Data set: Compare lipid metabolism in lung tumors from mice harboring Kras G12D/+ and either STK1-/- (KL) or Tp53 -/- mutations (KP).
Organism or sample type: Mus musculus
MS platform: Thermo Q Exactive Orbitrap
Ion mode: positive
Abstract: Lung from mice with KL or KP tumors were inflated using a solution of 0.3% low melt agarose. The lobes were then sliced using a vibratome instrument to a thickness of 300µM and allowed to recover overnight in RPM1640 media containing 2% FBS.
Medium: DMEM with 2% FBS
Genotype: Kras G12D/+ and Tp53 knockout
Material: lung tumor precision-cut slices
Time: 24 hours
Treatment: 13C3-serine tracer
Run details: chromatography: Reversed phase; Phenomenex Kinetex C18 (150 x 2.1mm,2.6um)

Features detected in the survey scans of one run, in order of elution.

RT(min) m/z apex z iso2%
17.58 824.770 1.0e6 - -
17.58 970.736 6.0e5 - -
17.58 589.555 4.7e5 - -
17.58 912.839 2.4e6 1 -
17.58 936.838 1.7e6 - -
17.58 563.540 8.1e5 - -
17.58 752.729 5.4e5 1 -
17.59 886.823 9.1e5 1 -
17.59 864.767 5.4e5 1 -
17.60 863.826 2.5e6 1 26
17.60 862.788 1.9e6 - -
17.60 858.755 1.8e6 - -
17.60 969.732 9.7e5 - -
17.60 825.775 5.3e5 - -
17.61 901.805 4.1e6 - -
17.61 782.723 1.5e6 1 18
17.61 989.913 1.1e6 - -
17.61 938.845 5.4e5 - -
17.61 769.670 5.2e5 - -
17.62 856.776 3.4e6 1 -
17.62 906.790 5.2e5 - -
17.63 915.848 9.2e5 - -
17.63 991.919 4.6e5 - -
17.64 937.841 1.3e6 - -
17.64 669.638 1.1e6 - -
17.64 823.748 6.2e5 - -
17.64 801.716 5.7e5 - -
17.65 932.770 8.9e5 - -
17.65 903.744 6.6e5 - -
17.65 905.758 6.0e5 - -
17.65 940.869 7.2e5 - -
17.66 882.755 3.1e6 1 22
17.66 902.808 1.4e6 - -
17.66 912.778 8.2e5 - -
17.66 800.712 7.2e5 - -
17.66 861.731 4.8e5 - -
17.67 668.634 2.0e6 - -
17.67 927.732 1.9e6 1 -
17.67 942.703 1.9e6 - -
17.67 951.783 7.4e5 - -
17.67 933.773 6.0e5 1 -
17.68 707.711 9.0e5 1 -
17.68 774.713 7.5e5 1 -
17.69 825.695 1.5e6 1 -
17.69 935.747 1.1e6 1 -
17.69 973.726 9.8e5 - -
17.70 963.796 1.1e6 - -
17.70 688.697 1.0e6 1 -
17.70 950.781 9.4e5 - -
17.70 847.749 7.2e5 - -
17.70 1203.337 5.0e5 1 -
17.71 941.700 2.8e6 - -
17.71 706.707 1.8e6 - -
17.71 849.695 1.5e6 1 21
17.71 673.589 1.2e6 1 14
17.71 974.729 6.5e5 1 17
17.71 913.781 4.8e5 - -
17.74 943.707 6.5e5 - -
17.75 962.792 1.6e6 - -
17.75 964.799 5.4e5 - -
17.87 813.686 1.6e6 1 -
17.87 815.702 1.3e6 1 22
17.87 786.603 9.7e5 1 -
17.87 811.670 7.5e5 1 -
17.87 810.602 7.2e5 1 -
17.87 718.576 7.2e5 - -
17.87 756.554 5.3e5 1 -
17.93 732.555 4.6e6 1 -
17.93 758.571 3.2e6 1 -
17.93 706.539 2.9e6 1 9
17.93 760.586 2.7e6 1 -
17.93 703.576 2.4e6 1 9
17.93 782.571 2.0e6 1 26
17.93 704.524 5.9e5 1 -
17.93 806.570 5.1e5 1 -
17.93 678.508 4.6e5 1 -
17.97 730.540 4.9e5 - -
17.99 834.527 1.0e6 1 -
17.99 839.555 8.6e5 - -
18.00 793.571 1.9e6 1 9
18.00 788.546 1.6e6 1 -
18.00 605.552 5.6e5 1 -
18.00 840.576 5.0e5 - -
18.01 815.555 1.5e6 1 6
18.01 836.546 1.2e6 1 -
18.01 762.530 8.1e5 1 -
